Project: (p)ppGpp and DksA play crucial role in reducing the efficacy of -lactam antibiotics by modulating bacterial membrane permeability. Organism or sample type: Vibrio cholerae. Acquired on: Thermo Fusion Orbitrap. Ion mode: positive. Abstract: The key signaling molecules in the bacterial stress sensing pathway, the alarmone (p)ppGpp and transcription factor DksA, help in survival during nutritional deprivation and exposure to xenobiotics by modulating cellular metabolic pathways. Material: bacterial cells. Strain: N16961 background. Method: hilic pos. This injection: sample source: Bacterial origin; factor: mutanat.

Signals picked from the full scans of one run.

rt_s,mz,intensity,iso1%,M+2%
8,897.4373,4.4e3,-,-
15,141.9129,6.2e3,-,-
15,142.0350,4.9e3,-,-
15,224.7931,4.7e3,-,-
17,289.2374,5.9e3,-,-
17,306.2721,5.3e3,-,-
17,629.4896,5.0e3,-,-
17,190.8233,4.4e3,-,-
20,510.3276,5.8e3,-,-
20,371.2559,5.1e3,-,-
20,132.1020,4.5e3,-,-
20,438.3790,4.5e3,-,-
22,331.7618,6.5e3,-,-
24,511.1942,5.8e3,-,-
24,235.1904,5.4e3,-,-
24,124.9227,5.3e3,-,-
24,881.4632,4.8e3,-,-
26,578.3173,4.8e3,-,-
26,849.5905,4.4e3,-,-
27,946.2484,5.2e3,-,-
29,823.7055,4.7e3,-,-
29,719.3959,4.6e3,-,-
31,372.6584,7.0e3,-,-
31,304.2999,5.8e3,-,-
31,912.3782,5.4e3,-,-
31,192.1747,5.0e3,-,-
31,294.8342,4.9e3,-,-
31,827.6244,4.7e3,-,-
31,189.8900,4.6e3,-,-
33,876.5079,6.1e3,-,-
33,338.3418,5.1e3,-,-
33,510.5667,4.4e3,-,-
33,123.0918,4.4e3,-,-
35,136.1050,4.8e3,-,-
36,627.4920,5.1e3,-,-
36,860.5337,5.1e3,-,-
38,974.1301,5.8e3,-,-
38,247.1541,4.7e3,-,-
40,343.2246,6.1e3,-,-
40,342.6830,5.0e3,-,-
40,131.0816,4.4e3,-,-
42,273.1672,4.7e3,-,-
42,819.3627,4.5e3,-,-
43,277.2651,9.7e3,-,-
45,192.1747,5.6e3,-,-
45,257.2476,4.4e3,-,-
47,274.2459,4.6e3,-,-
49,326.2539,4.8e3,-,-
54,678.5073,6.4e4,-,-
54,704.5227,5.8e4,-,-
54,357.2402,4.9e4,-,-
56,758.5329,6.8e4,-,-
56,548.3466,6.4e4,-,-
56,770.4736,5.6e4,68,-
56,592.3726,5.1e4,-,-
56,406.2337,3.9e4,-,-
56,676.4915,3.9e4,-,-
56,576.3777,2.7e4,-,-
56,539.2764,2.6e4,-,-
58,706.5024,6.2e4,44,-
58,777.5391,6.0e4,-,-
58,636.3991,3.1e4,-,-
59,311.2581,4.7e4,-,-
59,731.4264,4.7e4,36,-
59,519.4410,3.0e4,-,-
59,781.9815,2.4e4,-,-
59,741.4667,1.9e4,-,-
59,447.2507,1.4e4,-,-
59,313.2737,1.1e4,-,-
59,419.2555,9.2e3,-,-
61,672.4323,4.3e4,-,-
61,701.4101,3.0e4,-,-
63,405.5244,3.9e4,-,-
65,376.3502,6.1e4,-,-
65,512.5042,5.5e4,-,-
65,634.7564,4.8e4,-,-
65,430.2097,4.2e4,-,-
65,347.3152,3.7e4,-,-
66,392.2178,6.0e4,-,-
66,809.5400,5.9e4,91,-
66,394.1942,5.8e4,-,-
66,489.3184,5.0e4,-,-
66,401.2668,4.7e4,-,-
66,554.7043,3.2e4,-,-
68,531.2587,5.8e4,-,-
68,732.5467,5.7e4,-,-
68,698.3898,3.3e4,-,-
68,293.2879,1.4e4,-,-
70,623.4528,6.1e4,-,-
70,515.2639,5.9e4,-,-
70,269.1285,4.5e4,-,-
70,297.1333,3.9e4,-,-
70,139.1118,2.5e4,-,-
70,353.2222,2.5e4,-,-
72,548.3932,6.6e4,80,-
72,791.5597,5.7e4,-,-
72,429.1909,5.7e4,-,-
72,548.3743,5.4e4,-,-
72,563.2654,5.3e4,-,-
72,469.1627,4.7e4,-,-
72,456.7932,4.0e4,-,-
72,320.2068,3.1e4,-,-
72,629.4008,2.7e4,-,-
74,139.9147,5.9e4,-,-
74,563.0687,5.7e4,97,-
74,607.4293,5.6e4,-,-
74,733.5180,5.5e4,-,-
74,816.5384,5.0e4,-,-
74,313.2738,4.6e4,-,-
74,755.5301,4.5e4,-,-
74,777.5443,4.3e4,-,-
74,835.5860,4.2e4,-,-
74,500.2981,4.1e4,-,-
74,813.5724,4.1e4,80,-
74,447.2506,3.9e4,-,-
74,464.2280,3.9e4,-,-
74,485.1571,3.8e4,-,-
74,240.8662,3.6e4,-,-
74,857.5990,3.1e4,-,-
74,324.2017,2.9e4,-,-
74,123.0805,2.4e4,-,-
74,157.1223,1.1e4,-,-
75,819.5134,4.7e4,-,-
75,636.4457,4.3e4,-,-
75,651.1212,4.1e4,-,-
75,336.2017,3.6e4,-,-
75,597.7514,3.5e4,-,-
75,357.1311,3.4e4,-,-
75,612.4267,3.4e4,-,-
75,637.1153,2.7e4,-,-
75,213.8472,2.0e4,-,-
75,460.3114,2.0e4,-,-
75,490.2645,1.2e4,-,-
77,774.5279,4.7e4,-,-
77,403.1729,4.4e4,-,-
77,181.0277,2.6e4,-,-
77,231.0994,2.0e4,-,-
77,210.1700,1.1e4,-,-
79,710.4733,4.5e4,-,-
79,702.5068,4.2e4,-,-
79,763.4924,2.4e4,-,-
81,746.4967,4.6e4,-,-
81,712.4894,2.9e4,-,-
82,441.3437,6.8e4,-,-
82,679.5520,6.7e4,-,-
82,599.3786,6.5e4,-,-
82,314.3418,6.4e4,-,-
82,604.5272,6.1e4,-,-
82,437.3139,5.8e4,-,-
82,262.2376,5.4e4,-,-
82,525.3537,5.3e4,130,-
82,430.9608,5.0e4,86,-
82,299.1493,4.7e4,-,-
82,787.5264,4.6e4,73,-
82,511.3275,4.3e4,-,-
82,680.4867,4.2e4,-,-
82,648.3803,3.9e4,-,-
82,401.2622,3.8e4,-,-
82,619.7463,3.8e4,156,-
82,764.4030,3.7e4,-,-
82,423.2755,3.6e4,-,-
82,379.2487,3.2e4,-,-
82,315.1341,2.9e4,-,-
82,467.3012,2.4e4,-,-
82,634.4207,2.4e4,-,-
82,702.9528,2.0e4,-,-
84,608.3853,6.5e4,-,-
84,672.4091,6.4e4,74,-
84,540.3302,5.8e4,-,-
84,453.2097,5.7e4,-,-
84,365.1573,5.2e4,-,-
84,409.1833,5.1e4,-,-
84,234.9172,4.1e4,-,-
84,409.2829,4.0e4,-,-
84,585.2884,3.9e4,-,-
84,541.2623,3.7e4,-,-
84,218.9433,3.2e4,-,-
84,660.8605,3.0e4,-,-
84,577.3669,2.7e4,-,-
84,496.3038,2.6e4,-,-
84,316.1756,2.5e4,-,-
84,283.1752,2.3e4,-,-
84,629.3147,2.3e4,-,-
84,594.8211,2.0e4,-,-
84,372.2743,1.9e4,-,-
86,140.0020,6.1e4,-,-
86,181.0285,5.6e4,-,-
86,344.2656,5.5e4,-,-
86,277.1048,5.1e4,-,-
86,239.1489,4.7e4,13,-
86,256.1755,2.7e4,-,-
88,146.0812,6.1e4,-,-
88,158.0125,1.6e4,-,-
88,286.2257,1.5e4,-,-
88,379.2126,7.6e3,-,-
90,272.2333,6.0e4,14,-
90,195.1227,5.9e4,-,-
90,233.0786,4.9e4,-,-
90,498.4014,3.9e4,32,-
90,209.1648,2.7e4,-,-
90,341.2568,2.6e4,-,-
90,228.1727,2.5e4,-,-
90,299.1984,1.5e4,-,-
90,231.1815,1.5e4,-,-
90,271.1307,1.5e4,-,-
90,474.2682,1.2e4,-,-
90,138.0914,9.8e3,-,-
90,301.0961,8.5e3,-,-
90,443.3341,7.1e3,-,-
90,196.9524,6.8e3,-,-
91,173.1285,5.6e4,-,-
91,679.5116,5.1e4,44,-
91,288.2534,4.9e4,-,-
91,245.1860,2.7e4,-,-
91,300.2646,2.4e4,-,-
91,165.0509,2.2e4,-,-
91,468.5818,2.1e4,-,-
91,330.2500,1.9e4,-,-
91,211.0844,1.8e4,-,-
91,385.2809,1.8e4,-,-
91,611.4854,1.7e4,-,-
91,134.0813,1.6e4,-,-
91,310.1527,1.5e4,-,-
91,560.4856,1.4e4,-,-
91,717.4675,1.3e4,-,-
91,413.3487,9.6e3,-,-
91,498.3654,7.6e3,-,-
91,176.8753,7.6e3,-,-
91,400.2921,7.2e3,-,-
91,537.2596,7.0e3,-,-
91,422.3209,5.7e3,-,-
91,765.5470,5.7e3,-,-
91,380.1948,4.8e3,-,-
93,124.0524,2.8e4,-,-
93,164.0931,2.8e4,-,-
93,202.1074,2.5e4,-,-
93,412.6206,2.4e4,-,-
93,189.0524,2.4e4,-,-
93,486.5530,2.1e4,-,-
93,396.8015,1.5e4,50,-
93,472.5763,1.2e4,-,-
93,620.4415,1.2e4,-,-
93,182.0925,1.2e4,-,-
93,324.2282,1.0e4,-,-
93,120.9663,9.2e3,-,-
93,421.6684,9.0e3,-,-
93,636.4152,8.8e3,-,-
93,692.3770,8.7e3,-,-
93,694.3740,8.2e3,-,-
93,696.3714,7.6e3,-,-
93,474.5738,7.5e3,-,-
93,602.4705,7.4e3,-,-
93,100.0758,6.6e3,-,-
93,600.4730,6.5e3,-,-
93,365.7073,6.5e3,-,-
93,766.3096,6.3e3,-,-
93,676.4030,6.2e3,-,-
93,690.3798,6.2e3,-,-
93,564.4806,5.7e3,-,-
93,324.7114,5.6e3,-,-
95,338.6881,2.9e4,-,-
95,159.1128,2.6e4,-,-
95,246.7840,2.2e4,-,-
95,197.0687,2.2e4,-,-
95,544.5116,1.6e4,-,-
95,139.9147,1.6e4,-,-
95,769.5414,1.4e4,-,-
95,151.0965,1.4e4,-,-
95,618.4443,1.3e4,-,-
95,116.8910,1.3e4,-,-
95,452.6078,1.2e4,-,-
95,340.6853,9.7e3,-,-
95,482.5585,9.2e3,-,-
95,123.0722,8.3e3,-,-
95,528.5376,8.2e3,-,-
95,248.7814,7.9e3,-,-
95,790.4709,7.4e3,-,-
95,526.5406,7.3e3,-,-
95,721.5060,7.0e3,-,-
95,164.9351,7.0e3,-,-
95,230.1153,6.9e3,-,-
95,467.3230,6.9e3,-,-
95,287.2080,6.8e3,-,-
95,530.5350,6.5e3,-,-
97,336.6907,4.7e4,-,-
97,313.2140,2.5e4,-,-
97,138.9384,2.3e4,-,-
97,470.5791,2.2e4,-,-
97,264.7554,1.9e4,-,-
97,484.5558,1.9e4,-,-
97,69.0449,1.8e4,-,-
97,363.7099,1.5e4,-,-
97,96.9219,1.4e4,-,-
97,558.4884,1.4e4,-,-
97,398.6438,1.3e4,-,-
97,287.7798,1.2e4,-,-
97,378.6752,1.1e4,-,-
97,616.4472,9.2e3,-,-
97,217.1659,8.7e3,-,-
97,437.6422,8.7e3,-,-
97,361.7125,8.2e3,-,-
97,380.6725,8.1e3,-,-
97,622.4389,6.6e3,-,-
97,376.6781,5.6e3,-,-
98,260.7609,4.1e4,-,-
98,320.7167,2.7e4,-,-
98,394.6493,2.5e4,-,-
98,396.6466,2.1e4,-,-
98,792.5957,1.7e4,47,-
98,322.7140,1.7e4,-,-
98,392.6520,1.5e4,-,-
98,122.9246,1.4e4,-,-
98,289.7773,1.4e4,-,-
98,414.6179,1.4e4,-,-
98,542.5143,1.3e4,-,-
98,488.5505,1.3e4,-,-
98,546.5090,1.2e4,-,-
98,188.8253,1.2e4,-,-
98,562.4830,1.0e4,-,-
98,289.2234,9.1e3,-,-
98,347.7357,9.0e3,-,-
98,497.5982,8.4e3,-,-
98,439.6397,8.2e3,-,-
98,170.8544,7.3e3,-,-
98,300.1009,7.0e3,-,-
98,142.0863,6.7e3,-,-
98,457.3386,6.1e3,-,-
98,645.4633,6.0e3,-,-
98,513.5722,5.8e3,-,-
98,283.2246,5.6e3,-,-
98,664.4577,5.4e3,-,-
98,108.0557,5.3e3,-,-
98,382.2104,4.6e3,-,-
100,262.7580,4.3e4,-,-
100,114.8939,3.6e4,-,-
100,334.6934,3.3e4,-,-
100,279.1105,3.1e4,-,-
100,410.6233,2.6e4,-,-
100,299.2078,2.5e4,-,-
100,186.8283,2.0e4,-,-
100,244.7869,1.9e4,-,-
100,318.7195,1.9e4,-,-
100,408.6261,1.3e4,-,-
100,297.0583,1.3e4,-,-
100,466.5845,1.1e4,-,-
100,213.8472,1.0e4,-,-
100,194.1176,1.0e4,-,-
100,485.2577,1.0e4,-,-
100,454.6050,1.0e4,-,-
100,269.1262,9.6e3,-,-
100,345.7386,9.3e3,-,-
100,225.1962,9.0e3,-,-
100,505.1834,7.3e3,-,-
100,79.9898,6.7e3,-,-
100,354.2258,6.4e3,-,-
100,548.5064,6.1e3,-,-
100,247.2269,5.5e3,-,-
102,296.1354,3.2e4,14,-
102,231.1703,1.9e4,-,-
102,398.2415,1.8e4,-,-
102,887.4541,7.7e3,-,-
102,309.2273,7.5e3,-,-
102,534.2911,6.3e3,-,-
102,318.1912,6.1e3,-,-
102,297.2174,5.9e3,-,-
102,402.2125,5.1e3,-,-
102,359.9835,5.0e3,-,-
104,241.1547,6.3e4,15,-
104,773.8579,6.2e4,-,-
104,796.7844,5.4e4,-,-
104,136.0618,5.3e4,-,-
104,798.7814,4.3e4,-,-
104,794.7874,3.9e4,-,-
104,817.7137,3.2e4,-,-
104,800.7787,3.1e4,-,-
104,819.7111,2.9e4,-,-
104,815.7167,2.4e4,-,-
104,838.6431,2.3e4,-,-
104,299.0944,2.1e4,-,-
104,821.7083,2.1e4,-,-
104,792.7905,1.7e4,-,-
104,840.6407,1.7e4,-,-
104,836.6461,1.7e4,-,-
104,490.2647,1.3e4,-,-
104,842.6376,1.3e4,-,-
104,81.0172,1.2e4,-,-
104,843.5989,1.2e4,-,-
104,859.5725,1.2e4,-,-
104,663.4537,1.1e4,-,-
104,861.5699,1.1e4,-,-
104,285.0984,9.8e3,-,-
104,247.0939,9.1e3,-,-
104,150.1125,7.8e3,-,-
104,184.1445,7.1e3,-,-
104,502.2436,7.0e3,-,-
104,197.1285,6.3e3,-,-
104,334.3034,6.2e3,-,-
104,215.1254,6.1e3,-,-
104,480.2806,5.6e3,-,-
104,170.0965,5.5e3,-,-
